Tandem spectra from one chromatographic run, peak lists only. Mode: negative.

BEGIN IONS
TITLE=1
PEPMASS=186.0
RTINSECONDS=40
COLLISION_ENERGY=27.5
92.0 21
93.0 23
116.0 20
118.0 19
123.9 39
147.0 38
148.0 39
166.0 38
167.0 100
168.0 40
END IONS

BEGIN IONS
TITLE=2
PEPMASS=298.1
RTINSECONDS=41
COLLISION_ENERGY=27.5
118.0 100
178.9 9
END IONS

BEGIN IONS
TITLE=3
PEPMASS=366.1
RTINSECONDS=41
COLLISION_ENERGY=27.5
161.0 6
179.0 100
184.0 5
185.0 22
186.1 26
276.0 9
280.9 5
305.9 5
320.9 4
348.0 5
END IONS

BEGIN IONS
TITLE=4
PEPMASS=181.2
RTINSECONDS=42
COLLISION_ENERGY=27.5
89.0 47
101.0 53
113.0 17
115.0 13
118.9 53
131.0 21
142.9 19
149.0 14
162.0 23
163.0 100
END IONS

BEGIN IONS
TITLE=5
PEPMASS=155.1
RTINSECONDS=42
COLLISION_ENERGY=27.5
109.0 80
136.3 3
137.1 16
154.9 100
END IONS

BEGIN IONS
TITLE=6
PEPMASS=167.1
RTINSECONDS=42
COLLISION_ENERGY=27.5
123.9 29
125.1 1
167.0 100
END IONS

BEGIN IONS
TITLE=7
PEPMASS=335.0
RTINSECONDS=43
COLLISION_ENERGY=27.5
167.0 100
END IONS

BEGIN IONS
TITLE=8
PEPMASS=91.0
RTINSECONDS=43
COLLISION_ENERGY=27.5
59.0 2
71.0 2
89.1 3
91.1 100
END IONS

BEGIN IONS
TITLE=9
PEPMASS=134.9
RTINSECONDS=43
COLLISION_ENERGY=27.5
90.9 100
135.1 7
END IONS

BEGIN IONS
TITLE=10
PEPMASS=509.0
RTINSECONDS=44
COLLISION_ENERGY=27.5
167.0 100
END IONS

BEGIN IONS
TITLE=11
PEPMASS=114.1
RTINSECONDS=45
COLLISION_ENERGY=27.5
113.5 5
114.1 100
END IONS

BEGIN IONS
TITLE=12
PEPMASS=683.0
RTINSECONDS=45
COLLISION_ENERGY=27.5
221.1 7
280.9 4
323.1 6
340.5 16
341.1 100
503.0 6
520.9 4
592.6 3
622.7 12
END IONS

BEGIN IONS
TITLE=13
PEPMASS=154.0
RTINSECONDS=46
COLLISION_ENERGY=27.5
71.9 1
93.0 1
108.0 1
108.9 2
110.0 2
118.1 1
136.0 25
137.0 23
154.0 100
END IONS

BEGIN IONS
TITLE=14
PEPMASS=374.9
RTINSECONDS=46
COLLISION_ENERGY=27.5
137.0 2
153.9 100
END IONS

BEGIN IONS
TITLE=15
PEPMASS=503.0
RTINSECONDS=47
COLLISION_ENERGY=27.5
179.0 12
221.2 22
263.0 16
280.8 30
341.1 4
347.1 4
425.1 100
443.0 5
484.3 5
485.1 60
END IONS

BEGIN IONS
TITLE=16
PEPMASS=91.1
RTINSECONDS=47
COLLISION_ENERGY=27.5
59.1 3
71.1 6
89.0 3
90.9 100
END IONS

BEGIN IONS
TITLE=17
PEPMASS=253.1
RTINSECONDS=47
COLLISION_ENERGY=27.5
89.1 25
91.0 11
101.0 35
113.0 25
119.0 37
131.0 13
143.0 41
151.0 11
160.9 45
179.0 100
END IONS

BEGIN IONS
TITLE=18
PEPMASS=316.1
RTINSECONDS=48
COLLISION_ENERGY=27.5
154.0 36
226.0 100
268.2 15
298.1 3
END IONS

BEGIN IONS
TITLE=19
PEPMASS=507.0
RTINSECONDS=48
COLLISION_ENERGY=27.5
253.0 100
END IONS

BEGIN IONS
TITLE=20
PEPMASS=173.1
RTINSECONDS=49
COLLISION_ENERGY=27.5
113.0 3
129.1 2
131.1 100
155.0 7
173.0 32
END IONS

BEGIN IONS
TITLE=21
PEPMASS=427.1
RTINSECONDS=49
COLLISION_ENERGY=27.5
131.1 4
173.0 100
END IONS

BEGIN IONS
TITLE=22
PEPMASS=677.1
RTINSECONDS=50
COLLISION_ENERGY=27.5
221.1 4
323.1 3
341.0 29
383.2 2
425.0 13
484.9 4
503.2 100
END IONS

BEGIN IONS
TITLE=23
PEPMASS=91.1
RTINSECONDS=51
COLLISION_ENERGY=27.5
59.1 5
71.0 7
88.9 4
90.9 100
END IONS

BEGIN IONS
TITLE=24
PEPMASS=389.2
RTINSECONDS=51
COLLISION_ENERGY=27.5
164.9 50
285.1 37
328.0 16
372.0 100
END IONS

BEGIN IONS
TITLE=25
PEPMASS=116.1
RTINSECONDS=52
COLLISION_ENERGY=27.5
116.1 100
END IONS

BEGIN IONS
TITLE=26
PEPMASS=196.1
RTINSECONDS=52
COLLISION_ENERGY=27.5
59.0 2
110.1 5
128.9 4
134.0 29
151.0 2
152.1 4
153.9 100
155.1 3
165.0 14
178.0 13
END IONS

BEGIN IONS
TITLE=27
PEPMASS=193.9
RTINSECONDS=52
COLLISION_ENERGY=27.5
150.0 100
166.0 2
176.1 15
END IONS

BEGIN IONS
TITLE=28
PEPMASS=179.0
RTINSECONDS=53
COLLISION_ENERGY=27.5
76.8 2
134.0 1
134.9 1
136.0 36
136.9 3
143.0 1
150.0 1
150.9 6
161.0 4
178.9 100
END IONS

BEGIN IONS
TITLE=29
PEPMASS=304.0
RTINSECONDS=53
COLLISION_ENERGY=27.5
110.0 100
148.1 2
176.1 5
192.9 5
206.1 15
209.9 3
224.0 5
END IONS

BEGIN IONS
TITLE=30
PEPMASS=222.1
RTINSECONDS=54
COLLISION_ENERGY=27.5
64.0 4
78.9 100
98.0 3
137.0 3
142.1 5
157.9 3
177.1 5
178.0 7
179.9 99
204.0 8
END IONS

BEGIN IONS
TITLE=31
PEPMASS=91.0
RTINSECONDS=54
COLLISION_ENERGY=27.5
59.0 6
71.0 10
89.0 4
91.0 100
END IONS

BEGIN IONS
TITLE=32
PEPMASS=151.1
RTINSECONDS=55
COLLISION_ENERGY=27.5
74.0 2
108.0 10
136.1 1
151.0 100
END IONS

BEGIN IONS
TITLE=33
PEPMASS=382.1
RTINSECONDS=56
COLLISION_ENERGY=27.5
114.9 4
134.0 10
206.1 100
207.1 5
232.1 2
250.1 23
266.0 12
364.0 4
END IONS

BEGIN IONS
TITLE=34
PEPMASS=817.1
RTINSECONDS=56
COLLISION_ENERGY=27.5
323.1 2
341.1 14
425.0 4
503.1 39
545.2 10
587.0 11
604.9 22
665.0 100
END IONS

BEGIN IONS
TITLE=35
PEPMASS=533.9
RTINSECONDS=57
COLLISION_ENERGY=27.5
382.2 100
END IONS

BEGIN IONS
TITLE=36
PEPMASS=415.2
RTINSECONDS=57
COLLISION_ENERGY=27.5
131.0 6
143.0 20
161.0 16
179.0 100
220.9 17
235.0 18
253.1 38
262.1 49
263.1 10
280.9 5
END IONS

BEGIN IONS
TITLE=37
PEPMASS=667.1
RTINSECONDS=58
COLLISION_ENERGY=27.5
340.9 58
342.0 40
425.1 11
426.0 9
503.0 74
504.0 100
546.3 13
588.0 22
604.9 11
606.0 36
END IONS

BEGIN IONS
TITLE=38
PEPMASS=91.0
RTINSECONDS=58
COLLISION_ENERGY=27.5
59.1 6
71.0 8
88.9 4
91.0 100
END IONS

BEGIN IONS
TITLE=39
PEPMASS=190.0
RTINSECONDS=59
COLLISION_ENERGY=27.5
89.1 7
146.0 100
END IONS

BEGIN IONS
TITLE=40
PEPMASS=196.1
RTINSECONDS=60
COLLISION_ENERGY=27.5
78.9 100
88.9 5
129.0 13
133.9 8
135.0 19
151.9 43
153.0 5
154.0 3
177.0 34
178.9 83
END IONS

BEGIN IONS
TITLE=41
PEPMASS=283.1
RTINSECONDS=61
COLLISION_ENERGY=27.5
150.9 100
152.0 5
END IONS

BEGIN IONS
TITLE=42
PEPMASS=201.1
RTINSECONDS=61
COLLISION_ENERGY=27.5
156.0 100
168.0 2
183.1 2
END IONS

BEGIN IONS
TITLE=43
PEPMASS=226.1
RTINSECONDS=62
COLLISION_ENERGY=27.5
88.9 8
110.0 6
127.9 6
146.0 40
154.0 28
163.9 8
164.9 14
182.0 25
208.0 100
209.0 5
END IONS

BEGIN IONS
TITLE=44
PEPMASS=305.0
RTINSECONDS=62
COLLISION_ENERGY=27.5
110.9 100
END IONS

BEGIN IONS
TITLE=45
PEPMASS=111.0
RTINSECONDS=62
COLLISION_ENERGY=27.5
111.0 100
END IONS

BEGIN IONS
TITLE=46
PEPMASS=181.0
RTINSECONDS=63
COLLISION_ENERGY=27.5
122.0 4
137.1 6
138.0 67
139.0 4
181.0 100
END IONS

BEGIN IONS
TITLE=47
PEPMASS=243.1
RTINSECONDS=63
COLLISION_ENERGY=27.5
153.0 100
183.0 17
END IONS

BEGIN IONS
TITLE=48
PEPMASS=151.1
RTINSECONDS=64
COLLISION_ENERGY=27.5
50.1 21
100.1 23
107.2 1
108.0 1
109.1 1
123.0 1
133.0 1
136.0 3
151.0 100
END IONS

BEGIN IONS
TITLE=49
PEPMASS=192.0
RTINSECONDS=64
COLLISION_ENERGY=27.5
147.9 100
END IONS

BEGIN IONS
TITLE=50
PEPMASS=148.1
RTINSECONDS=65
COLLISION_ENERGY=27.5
70.9 1
92.0 1
100.0 8
119.0 3
120.0 3
129.1 3
130.1 1
148.0 100
END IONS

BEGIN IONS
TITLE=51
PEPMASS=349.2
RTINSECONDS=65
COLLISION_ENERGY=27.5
145.0 3
187.1 68
229.2 2
259.2 100
289.2 3
313.2 2
331.3 3
END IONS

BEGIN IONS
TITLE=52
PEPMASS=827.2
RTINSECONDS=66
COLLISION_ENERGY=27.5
323.1 95
340.9 14
503.1 45
545.2 24
587.1 45
605.0 20
665.0 100
707.3 27
749.2 39
767.0 20
END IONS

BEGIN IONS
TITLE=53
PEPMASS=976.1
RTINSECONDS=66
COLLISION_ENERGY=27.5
323.1 6
502.9 4
604.4 3
664.9 22
707.3 3
749.2 4
766.9 3
827.1 100
END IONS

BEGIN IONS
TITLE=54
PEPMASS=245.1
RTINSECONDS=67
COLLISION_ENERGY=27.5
83.9 31
109.9 2
112.9 7
125.9 5
128.9 14
155.0 40
171.0 7
174.1 100
201.0 3
202.1 6
END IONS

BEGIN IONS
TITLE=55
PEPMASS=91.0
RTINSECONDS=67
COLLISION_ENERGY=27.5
59.0 6
71.0 8
88.8 4
91.0 100
END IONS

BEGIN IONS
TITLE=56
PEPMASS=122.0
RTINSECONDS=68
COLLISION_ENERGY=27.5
78.1 3
122.1 100
END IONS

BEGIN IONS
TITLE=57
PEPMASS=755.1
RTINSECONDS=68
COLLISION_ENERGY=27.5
272.9 7
408.0 100
409.1 9
426.1 6
488.1 3
620.0 3
END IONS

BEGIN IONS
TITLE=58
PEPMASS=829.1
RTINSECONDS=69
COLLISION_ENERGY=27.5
442.7 9
503.0 52
504.0 16
587.0 12
665.2 100
666.1 47
749.0 21
750.0 15
766.9 18
768.0 10
END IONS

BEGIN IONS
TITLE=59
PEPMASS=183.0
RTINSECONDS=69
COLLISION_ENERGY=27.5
164.9 100
END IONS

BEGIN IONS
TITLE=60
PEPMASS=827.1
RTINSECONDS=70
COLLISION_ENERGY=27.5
323.2 6
341.0 12
383.2 6
443.0 9
502.9 57
587.1 13
665.0 100
707.3 11
749.0 35
766.9 22
END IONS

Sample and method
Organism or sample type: Rattus norvegicus
MS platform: Thermo Q Exactive Orbitrap
Preparation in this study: Brain hemisphere flash frozen in liquid nitrogen; reversed phase ACE Excel 2 C18-PFP column (100 x 2.1 mm, 2 um); Thermo Q Exactive Orbitrap, positive and negative modes.
Method: negative mode, reversed phase C18-PFP
Material: brain tissue
This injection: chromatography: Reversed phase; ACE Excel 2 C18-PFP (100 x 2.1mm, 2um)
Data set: Cocaine administration and withdrawal
